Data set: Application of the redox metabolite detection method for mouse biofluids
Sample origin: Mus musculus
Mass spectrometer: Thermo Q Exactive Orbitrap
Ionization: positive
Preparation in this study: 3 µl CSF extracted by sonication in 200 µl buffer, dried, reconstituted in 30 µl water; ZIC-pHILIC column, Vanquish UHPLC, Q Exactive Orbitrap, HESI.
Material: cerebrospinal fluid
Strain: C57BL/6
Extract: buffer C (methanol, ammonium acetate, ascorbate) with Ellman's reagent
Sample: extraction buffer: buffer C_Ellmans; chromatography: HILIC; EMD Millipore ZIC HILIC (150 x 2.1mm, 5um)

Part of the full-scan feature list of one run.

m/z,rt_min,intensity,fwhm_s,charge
109.101,13.31,2.2e4,44,-
340.267,13.31,2.1e4,15,-
212.164,13.31,1.9e4,31,-
189.135,13.35,5.4e4,28,-
116.053,13.35,3.3e4,112,-
322.294,13.35,3.1e4,212,-
333.334,13.35,3.0e4,64,-
409.182,13.35,2.9e4,20,-
140.118,13.35,2.8e4,79,-
435.300,13.35,2.8e4,53,-
164.103,13.35,2.8e4,26,-
196.980,13.35,2.6e4,9,-
202.068,13.35,2.6e4,13,-
350.326,13.35,2.6e4,31,-
526.430,13.35,2.3e4,39,-
535.264,13.35,2.3e4,18,-
166.097,13.35,2.1e4,20,-
400.253,13.35,2.1e4,15,-
137.096,13.35,2.0e4,22,-
289.273,13.35,2.0e4,11,-
327.077,13.39,2.3e4,39,-
468.389,13.39,2.0e4,22,-
332.005,13.39,1.9e4,13,-
147.076,13.42,1.3e5,13,-
414.005,13.42,8.9e4,18,-
221.003,13.42,4.8e4,33,-
249.108,13.42,4.1e4,9,-
177.039,13.42,3.8e4,15,-
231.097,13.42,3.5e4,9,-
173.165,13.42,3.4e4,50,-
214.180,13.42,2.6e4,85,-
158.117,13.42,2.4e4,18,-
309.129,13.42,2.2e4,9,-
218.949,13.42,1.9e4,15,-
165.087,13.46,1.4e5,18,-
342.139,13.46,5.9e4,9,-
83.060,13.46,3.4e4,28,-
612.180,13.46,2.9e4,31,-
482.404,13.46,2.9e4,176,-
226.936,13.46,2.7e4,178,-
204.087,13.46,2.4e4,59,-
332.999,13.46,2.4e4,42,-
154.086,13.46,2.3e4,26,-
218.895,13.46,2.3e4,35,-
244.190,13.46,2.1e4,18,-
280.162,13.46,2.1e4,22,-
255.008,13.46,1.9e4,22,-
256.983,13.46,1.8e4,13,-
539.163,13.46,1.8e4,11,-
139.018,13.50,1.2e5,26,-
391.035,13.50,4.4e4,18,-
252.159,13.50,2.5e4,15,-
120.024,13.50,2.3e4,26,-
142.086,13.50,2.2e4,33,-
129.066,13.53,2.4e4,31,-
225.196,13.53,2.4e4,39,-
97.991,13.57,1.3e5,582,-
369.053,13.57,7.3e4,20,-
137.984,13.57,4.4e4,98,-
220.925,13.57,2.8e4,63,-
685.201,13.57,2.8e4,26,-
138.091,13.57,2.7e4,66,-
251.070,13.57,2.7e4,43,-
112.039,13.57,2.7e4,22,-
198.112,13.57,2.6e4,9,-
327.252,13.57,2.5e4,11,-
322.909,13.57,2.4e4,132,-
409.182,13.57,2.3e4,13,-
127.112,13.57,2.3e4,42,-
215.164,13.57,2.1e4,33,-
137.096,13.57,2.0e4,9,-
476.394,13.61,2.9e4,48,-
166.064,13.61,2.6e4,24,-
186.185,13.61,2.4e4,50,-
178.123,13.61,2.3e4,18,-
122.060,13.61,2.2e4,11,-
218.949,13.61,2.0e4,24,-
141.066,13.61,1.9e4,13,-
190.050,13.61,1.8e4,20,-
197.008,13.64,2.9e4,28,-
186.912,13.64,2.0e4,26,-
132.102,13.64,1.9e4,24,-
174.998,13.64,1.8e4,11,-
109.101,13.68,2.5e4,9,-
180.044,13.68,2.4e4,18,-
188.129,13.68,2.2e4,9,-
340.267,13.68,2.1e4,13,-
159.065,13.68,2.1e4,18,-
117.102,13.68,1.8e4,11,-
260.912,13.75,2.1e4,19,-
268.190,13.75,2.0e4,13,-
175.112,13.75,1.8e4,20,-
158.173,13.79,2.3e4,37,-
438.378,13.79,2.0e4,11,-
371.021,13.82,2.4e4,22,-
173.117,13.82,2.1e4,13,-
445.119,13.82,2.0e4,13,-
158.118,13.82,1.9e4,11,-
234.134,13.82,1.9e4,9,-
125.038,13.86,2.8e4,27,-
124.041,13.86,2.8e4,184,-
132.102,13.86,2.0e4,52,-
297.057,13.86,1.9e4,9,-
366.066,13.90,4.5e4,20,-
274.910,13.90,3.5e4,84,-
121.040,13.90,3.1e4,60,-
244.190,13.90,2.8e4,11,-
220.919,13.90,2.0e4,18,-
294.206,13.90,1.9e4,16,-
261.121,13.90,1.9e4,37,-
139.018,13.93,1.1e5,18,-
280.162,13.93,2.4e4,38,-
414.005,13.97,1.2e5,8,-
98.984,13.97,3.6e4,27,-
327.252,13.97,2.6e4,40,-
177.039,14.01,9.6e4,7,-
165.087,14.01,8.6e4,7,-
221.003,14.01,2.9e4,10,-
312.167,14.01,2.2e4,27,-
350.326,14.01,2.2e4,22,-
175.112,14.01,2.2e4,11,-
121.101,14.01,1.8e4,10,-
156.138,14.03,3.4e4,75,-
118.068,14.03,2.9e4,96,-
424.363,14.03,2.3e4,22,-
230.175,14.03,1.8e4,31,-
267.112,14.06,4.4e4,18,-
266.078,14.06,3.9e4,22,-
297.040,14.06,3.6e4,25,-
363.046,14.06,2.9e4,19,-
166.097,14.06,2.2e4,48,-
368.424,14.06,1.9e4,7,-
154.123,14.08,3.5e4,22,-
249.067,14.08,2.6e4,18,-
217.107,14.08,2.5e4,197,-
327.077,14.08,2.4e4,207,-
340.267,14.08,2.4e4,56,-
331.016,14.08,2.3e4,22,-
521.381,14.08,2.1e4,42,-
265.044,14.08,1.9e4,21,-
166.064,14.08,1.9e4,14,-
117.102,14.08,1.8e4,34,-
231.069,14.11,7.6e4,25,-
84.081,14.11,6.0e4,21,-
358.200,14.11,2.7e4,22,-
148.110,14.11,2.5e4,15,-
210.108,14.11,2.4e4,17,-
465.376,14.11,2.1e4,54,-
362.210,14.11,2.0e4,56,-
194.154,14.11,2.0e4,22,-
155.070,14.11,2.0e4,19,-
686.199,14.11,1.9e4,61,-
251.135,14.11,1.8e4,20,-
169.095,14.13,1.2e5,25,-
129.102,14.13,8.0e4,22,-
199.091,14.13,5.0e4,20,-
209.075,14.13,4.0e4,26,-
225.052,14.13,3.8e4,25,-
131.162,14.13,3.2e4,95,-
191.103,14.13,3.2e4,19,-
226.086,14.16,4.3e4,23,-
237.169,14.16,2.9e4,258,-
186.185,14.16,2.8e4,112,-
405.299,14.16,2.5e4,21,-
239.128,14.16,2.5e4,82,-
203.143,14.16,2.1e4,230,-
125.038,14.18,2.5e4,9,-
239.083,14.18,2.3e4,21,-
278.268,14.18,2.1e4,50,-
156.102,14.18,2.0e4,14,-
326.146,14.18,2.0e4,38,-
191.128,14.18,1.9e4,28,-
212.164,14.18,1.9e4,25,-
147.076,14.21,8.1e4,11,-
355.154,14.21,4.5e4,74,-
526.431,14.21,3.2e4,25,-
493.349,14.21,2.4e4,43,-
368.424,14.21,2.1e4,39,-
180.044,14.21,2.1e4,107,-
139.087,14.21,2.0e4,11,-
230.139,14.21,1.8e4,22,-
154.086,14.23,2.8e4,26,-
177.109,14.23,2.7e4,20,-
154.050,14.23,2.0e4,159,-
202.068,14.23,1.8e4,14,-
139.018,14.26,1.2e5,11,-
172.097,14.26,2.8e4,68,-
225.196,14.26,2.6e4,34,-
190.050,14.26,2.4e4,186,-
196.967,14.26,1.8e4,12,-
200.128,14.28,1.9e4,12,-
164.103,14.31,2.0e4,33,-
116.002,14.31,1.8e4,41,-
251.046,14.33,2.6e4,108,-
333.334,14.33,2.3e4,11,-
159.065,14.36,2.2e4,59,-
234.149,14.36,1.9e4,38,-
266.914,14.36,1.9e4,26,-
156.102,14.38,2.3e4,143,-
139.018,14.41,1.1e5,17,-
312.167,14.41,1.9e4,32,-
557.246,14.43,4.1e4,94,-
532.384,14.43,3.9e4,135,-
488.300,14.43,3.2e4,15,-
277.179,14.43,3.1e4,11,-
150.128,14.43,2.9e4,132,-
252.159,14.43,2.7e4,120,-
664.461,14.43,2.6e4,90,-
408.272,14.43,2.4e4,9,-
317.149,14.43,2.3e4,32,-
145.170,14.43,2.2e4,33,-
422.865,14.43,2.1e4,30,-
91.054,14.43,2.1e4,38,-
125.038,14.43,1.9e4,6,-
512.415,14.43,1.9e4,27,-
234.917,14.46,7.3e4,148,-
137.071,14.46,4.3e4,55,-
200.164,14.46,4.0e4,152,-
203.183,14.46,4.0e4,15,-
221.003,14.46,3.5e4,23,-
424.362,14.46,2.3e4,9,-
247.226,14.46,2.3e4,30,-
374.062,14.46,2.2e4,60,-
350.326,14.46,2.0e4,63,-
121.101,14.46,1.9e4,30,-
96.957,14.48,5.9e4,392,-
183.138,14.48,2.5e4,80,-
223.096,14.48,2.4e4,186,-
157.028,14.48,2.2e4,20,-
137.096,14.48,2.2e4,115,-
227.200,14.48,2.1e4,35,-
152.071,14.48,1.9e4,14,-
144.102,14.51,2.2e4,51,-
120.972,14.53,4.1e4,244,-
570.456,14.56,2.2e4,15,-
220.133,14.56,1.9e4,38,-
139.050,14.59,5.7e4,118,-
204.087,14.59,3.2e4,80,-
685.201,14.59,2.9e4,85,-
118.050,14.59,2.7e4,106,-
333.334,14.59,2.6e4,30,-
188.129,14.59,2.3e4,41,-
120.089,14.59,2.3e4,249,-
84.044,14.59,2.0e4,26,-
116.016,14.59,1.9e4,80,-
427.947,14.59,1.9e4,21,-
448.349,14.59,1.8e4,47,-
177.039,14.61,6.8e4,6,-
177.123,14.61,2.9e4,32,-
140.118,14.61,2.9e4,69,-
238.180,14.61,2.7e4,58,-
164.136,14.61,2.5e4,56,-
314.146,14.61,2.3e4,36,-
405.299,14.61,2.3e4,42,-
468.389,14.61,1.9e4,61,-
175.111,14.64,4.2e4,27,-
150.027,14.64,3.1e4,214,-
100.039,14.64,2.2e4,81,-
175.131,14.64,2.0e4,26,-
472.911,14.64,1.8e4,17,-
125.038,14.66,2.7e4,15,-
122.060,14.66,2.6e4,344,-
155.070,14.66,1.8e4,14,-
139.018,14.69,1.1e5,11,-
124.112,14.69,2.2e4,86,-
327.252,14.69,2.0e4,48,-
304.936,14.69,1.8e4,14,-
197.101,14.71,8.3e4,24,-
184.130,14.71,6.7e4,20,-
158.092,14.71,6.2e4,20,-
175.113,14.71,5.9e4,26,-
130.097,14.71,4.3e4,23,-
219.083,14.71,3.7e4,23,-
444.331,14.71,2.8e4,8,-
686.200,14.71,2.3e4,69,-
166.097,14.71,2.3e4,77,-
219.108,14.71,2.0e4,11,-
175.112,14.74,3.6e4,26,-
229.091,14.74,2.5e4,27,-
70.065,14.74,1.9e4,21,-
230.175,14.74,1.9e4,21,-
99.055,14.74,1.8e4,14,-
207.109,14.76,5.3e4,24,-
185.118,14.76,3.6e4,47,-
375.902,14.76,1.8e4,14,-
176.116,14.79,1.0e5,23,-
478.919,14.79,3.5e4,23,-
138.105,14.79,2.7e4,8,-
475.969,14.79,2.4e4,15,-
247.226,14.79,2.3e4,15,-
458.031,14.79,2.2e4,20,-
125.038,14.79,2.0e4,6,-
512.895,14.79,2.0e4,18,-
126.091,14.79,2.0e4,21,-
358.979,14.79,1.8e4,14,-
456.938,14.81,1.4e5,23,1
165.087,14.81,1.0e5,6,-
513.929,14.81,4.1e4,18,-
116.071,14.81,3.9e4,33,-
580.321,14.81,2.8e4,44,-
83.060,14.81,2.7e4,192,-
394.352,14.81,2.6e4,20,-
437.344,14.81,2.5e4,26,-
129.066,14.81,2.4e4,78,-
372.065,14.81,2.4e4,33,-
187.096,14.81,2.1e4,32,-
166.046,14.81,2.1e4,23,-
708.486,14.81,1.9e4,15,-
476.197,14.81,1.9e4,12,-
309.226,14.81,1.8e4,35,-
118.065,14.81,1.8e4,15,-
177.112,14.81,1.8e4,60,-
491.947,14.84,2.9e4,23,-
415.211,14.84,2.7e4,67,-
167.104,14.84,2.7e4,27,-
434.955,14.84,2.5e4,18,-
168.138,14.84,2.3e4,72,-
424.965,14.84,1.9e4,18,-
371.100,14.84,1.9e4,17,-
140.107,14.84,1.8e4,26,-
121.076,14.84,1.8e4,12,-
760.218,14.86,1.9e4,87,-
125.038,14.89,3.3e4,17,-
192.138,14.91,3.2e4,182,-
117.102,14.91,2.2e4,44,-
239.102,14.91,1.9e4,57,-
144.065,14.94,9.7e4,6,-
180.087,14.94,7.1e4,8,-
177.039,14.94,6.1e4,5,-
101.071,14.94,3.7e4,23,-
112.039,14.94,3.0e4,162,-
122.084,14.94,2.6e4,27,-
220.133,14.94,2.3e4,63,-
799.999,14.96,3.6e4,30,-
185.092,14.96,2.8e4,26,-
440.942,14.96,2.8e4,11,-
182.009,14.96,2.1e4,24,-
159.100,14.96,2.0e4,30,-
200.201,14.99,2.0e4,196,-
211.952,14.99,1.9e4,11,-
221.074,15.01,2.0e4,38,-
798.997,15.04,9.0e4,30,-
218.895,15.04,2.8e4,122,-
800.995,15.04,2.0e4,27,-
438.378,15.06,3.3e4,51,-
415.211,15.06,2.4e4,21,-
75.093,15.06,2.2e4,81,-
465.376,15.09,2.1e4,26,-
247.226,15.09,2.0e4,127,-
539.162,15.09,2.0e4,97,-
156.149,15.09,1.9e4,26,-
167.143,15.09,1.8e4,11,-
220.919,15.11,2.1e4,89,-
137.025,15.11,2.0e4,32,-
803.952,15.14,3.6e4,27,-
98.984,15.16,3.8e4,68,-
266.914,15.16,2.0e4,63,-
317.149,15.16,2.0e4,41,-
139.018,15.19,1.1e5,44,-
342.139,15.19,4.2e4,11,-
202.068,15.19,3.2e4,24,-
326.146,15.19,2.2e4,30,-
106.086,15.19,2.1e4,33,-
408.272,15.19,2.1e4,26,-
362.210,15.19,1.8e4,50,-
125.038,15.21,3.1e4,15,-
238.180,15.21,2.2e4,47,-
550.217,15.21,2.2e4,89,-
84.044,15.21,2.0e4,41,-
202.933,15.21,1.9e4,27,-
133.101,15.21,1.8e4,12,-
449.366,15.24,2.0e4,21,-
418.893,15.24,1.8e4,11,-
304.936,15.26,2.1e4,59,-
166.064,15.29,2.0e4,94,-
125.060,15.31,2.1e4,27,-
314.146,15.31,2.1e4,38,-
189.135,15.34,4.7e4,21,-
186.149,15.34,3.2e4,216,-
232.042,15.34,2.4e4,23,-
145.170,15.34,2.3e4,122,-
394.352,15.34,2.1e4,9,-
125.038,15.41,2.8e4,35,-
168.138,15.44,2.0e4,119,-
179.064,15.46,3.0e4,125,-
182.024,15.46,2.4e4,173,-
140.959,15.49,2.8e4,203,-
164.136,15.49,2.8e4,101,-
143.081,15.49,2.3e4,59,-
159.157,15.49,1.8e4,27,-
98.984,15.52,3.8e4,12,-
550.217,15.59,2.0e4,44,-
139.018,15.62,1.2e5,11,-
214.032,15.62,2.8e4,80,-
122.006,15.67,4.2e4,103,-
126.066,15.67,2.5e4,6,-
760.217,15.67,2.1e4,51,-
260.912,15.67,1.9e4,89,-
708.487,15.67,1.9e4,14,-
374.062,15.67,1.9e4,17,-
